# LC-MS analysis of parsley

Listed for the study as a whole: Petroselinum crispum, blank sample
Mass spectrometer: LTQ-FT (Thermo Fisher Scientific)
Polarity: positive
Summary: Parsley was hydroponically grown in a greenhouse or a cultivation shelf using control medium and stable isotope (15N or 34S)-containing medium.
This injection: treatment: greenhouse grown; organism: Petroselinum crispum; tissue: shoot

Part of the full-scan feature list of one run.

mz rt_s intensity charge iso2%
547.239 2537 5.2e4 1 -
585.288 2537 4.4e4 1 -
581.533 2537 3.6e4 - -
512.234 2539 5.2e4 1 -
442.171 2539 4.1e4 1 -
581.546 2539 3.1e4 - -
542.244 2541 7.2e4 1 -
352.160 2541 4.3e4 1 -
183.086 2541 2.9e4 - -
393.152 2543 7.5e4 1 -
327.107 2543 4.7e4 - -
363.165 2543 4.5e4 - -
281.138 2545 5.3e4 1 -
400.254 2545 4.9e4 1 -
765.224 2545 4.7e4 1 -
649.982 2545 4.3e4 - -
736.654 2545 3.0e4 - -
599.182 2547 7.0e4 1 -
526.174 2547 4.5e4 - -
455.249 2547 4.4e4 - -
472.275 2547 3.4e4 - -
942.326 2547 3.2e4 1 -
526.165 2547 2.9e4 - -
443.191 2547 2.8e4 - -
690.600 2547 2.8e4 - -
649.972 2549 4.4e4 - -
613.864 2549 3.6e4 - -
539.343 2551 3.5e4 - -
762.318 2553 1.2e5 1 10
401.181 2553 1.2e5 1 -
419.191 2553 4.2e4 1 -
383.170 2553 2.9e4 - -
581.244 2553 2.9e4 - -
504.302 2553 2.9e4 - -
538.286 2553 2.8e4 - -
552.480 2553 2.7e4 - -
653.208 2554 7.2e4 1 -
616.260 2554 7.1e4 1 -
365.063 2554 4.5e4 - -
519.186 2554 4.0e4 1 -
506.187 2554 3.6e4 - -
745.291 2554 3.5e4 1 -
489.160 2554 3.1e4 1 -
327.107 2556 9.5e4 1 -
429.139 2556 3.9e4 1 -
183.086 2556 3.5e4 - -
581.582 2558 5.8e4 - -
526.195 2558 5.0e4 - -
690.626 2558 3.8e4 - -
643.317 2558 3.6e4 1 -
481.208 2558 3.3e4 - -
552.506 2558 3.2e4 - -
534.182 2558 2.7e4 - -
670.217 2559 1.0e5 1 -
504.284 2559 9.9e4 1 -
843.219 2559 7.4e4 1 -
325.113 2559 3.3e4 - -
675.190 2559 3.2e4 - -
492.244 2559 3.1e4 - -
445.134 2561 7.1e4 - -
526.179 2561 4.6e4 - -
535.275 2561 3.2e4 1 -
473.202 2563 1.3e5 1 -
456.187 2563 1.1e5 1 -
423.204 2563 6.1e4 - -
581.561 2563 5.2e4 - -
641.172 2564 6.8e4 1 -
497.182 2564 6.8e4 1 -
473.213 2564 4.8e4 - -
550.213 2564 4.2e4 - -
613.881 2564 3.8e4 - -
690.612 2564 3.2e4 - -
438.239 2564 2.9e4 1 -
503.306 2566 6.6e4 1 -
581.573 2566 5.4e4 - -
526.186 2566 5.0e4 - -
649.992 2566 4.8e4 - -
430.301 2566 4.7e4 1 -
480.432 2566 3.8e4 - -
736.656 2566 3.5e4 - -
552.494 2566 3.2e4 - -
423.200 2568 8.4e4 1 -
848.391 2568 4.3e4 1 -
899.245 2568 3.2e4 1 -
443.186 2568 3.1e4 1 -
425.093 2569 4.2e4 - -
443.191 2571 5.3e4 1 -
536.310 2571 3.9e4 - -
541.322 2571 3.8e4 - -
934.392 2571 3.4e4 1 -
612.250 2571 3.3e4 - -
413.108 2573 9.3e4 - -
385.186 2573 4.5e4 1 -
653.282 2575 5.4e4 1 -
390.176 2575 4.6e4 1 -
649.969 2575 4.4e4 - -
526.170 2575 4.4e4 - -
736.631 2575 3.1e4 - -
480.417 2575 2.9e4 - -
547.239 2575 2.9e4 1 -
859.214 2575 2.9e4 - -
471.262 2577 1.1e5 1 -
649.979 2577 4.5e4 - -
511.255 2577 4.3e4 - -
613.867 2577 3.6e4 - -
339.107 2577 3.4e4 1 -
690.599 2577 3.1e4 - -
527.229 2579 1.2e5 1 12
534.331 2579 8.7e4 1 -
561.312 2579 5.7e4 1 -
481.247 2579 4.2e4 - -
564.193 2579 3.9e4 1 -
581.537 2579 3.7e4 - -
586.250 2579 3.2e4 1 -
506.311 2579 3.2e4 - -
651.250 2579 2.8e4 1 -
462.273 2581 4.2e4 1 -
526.207 2583 3.4e4 - -
650.016 2583 3.2e4 - -
460.275 2586 9.4e4 1 -
591.359 2586 4.7e4 1 -
287.185 2586 4.3e4 - -
896.376 2586 4.2e4 1 -
946.486 2586 3.8e4 1 -
449.238 2588 9.0e4 1 -
551.103 2588 5.6e4 1 -
892.345 2588 4.4e4 1 -
566.281 2588 3.0e4 1 -
700.173 2588 2.8e4 1 -
295.102 2590 3.9e4 - -
283.154 2590 3.5e4 - -
526.176 2590 3.3e4 - -
513.254 2590 3.2e4 - -
445.207 2592 4.2e4 1 -
650.001 2592 3.5e4 - -
562.213 2592 3.1e4 - -
704.255 2596 3.9e4 1 -
784.454 2598 6.7e4 1 -
606.240 2598 3.4e4 1 -
526.250 2600 3.4e4 1 -
639.156 2600 2.8e4 1 -
692.245 2602 3.0e4 - -
610.234 2604 7.1e4 1 -
530.180 2604 4.4e4 1 -
649.968 2604 3.7e4 - -
613.860 2604 2.9e4 - -
341.138 2606 3.5e4 - -
369.118 2608 1.3e5 1 -
429.139 2608 9.9e4 1 -
404.155 2608 8.4e4 1 -
395.191 2608 4.3e4 1 -
411.129 2608 4.0e4 1 -
183.086 2608 3.4e4 - -
699.280 2608 3.3e4 1 -
1058.425 2608 2.7e4 1 -
537.327 2610 4.3e4 - -
412.218 2610 3.1e4 - -
581.563 2611 5.9e4 - -
526.177 2611 5.5e4 - -
649.980 2611 5.0e4 - -
979.273 2611 4.5e4 1 -
480.425 2611 4.2e4 - -
613.870 2611 4.0e4 - -
861.433 2611 3.3e4 - -
552.486 2611 3.2e4 - -
441.991 2611 3.0e4 - -
406.244 2611 2.9e4 - -
1104.948 2611 2.8e4 - -
660.344 2613 4.4e4 1 -
643.317 2615 1.2e5 1 -
541.208 2615 9.6e4 1 10
548.310 2615 5.9e4 - -
309.173 2615 4.6e4 - -
581.577 2615 4.4e4 - -
526.190 2615 4.1e4 - -
525.234 2615 4.1e4 1 -
475.218 2615 4.1e4 - -
441.233 2615 4.0e4 - -
613.887 2615 3.4e4 - -
1381.170 2615 3.4e4 - -
551.140 2615 2.9e4 - -
321.079 2615 2.8e4 - -
695.249 2617 8.3e4 1 -
307.102 2617 8.1e4 - -
520.267 2617 6.7e4 1 -
616.260 2617 6.4e4 1 -
467.231 2617 4.9e4 - -
858.377 2617 3.1e4 1 -
638.230 2618 5.8e4 1 -
416.242 2618 5.7e4 - -
546.313 2618 5.2e4 1 -
444.281 2618 4.9e4 1 -
581.540 2618 3.6e4 - -
416.257 2618 3.2e4 - -
464.177 2618 2.8e4 - -
540.244 2620 6.7e4 1 -
547.333 2620 5.8e4 1 -
526.182 2620 5.6e4 - -
581.568 2620 5.3e4 - -
649.985 2620 5.2e4 - -
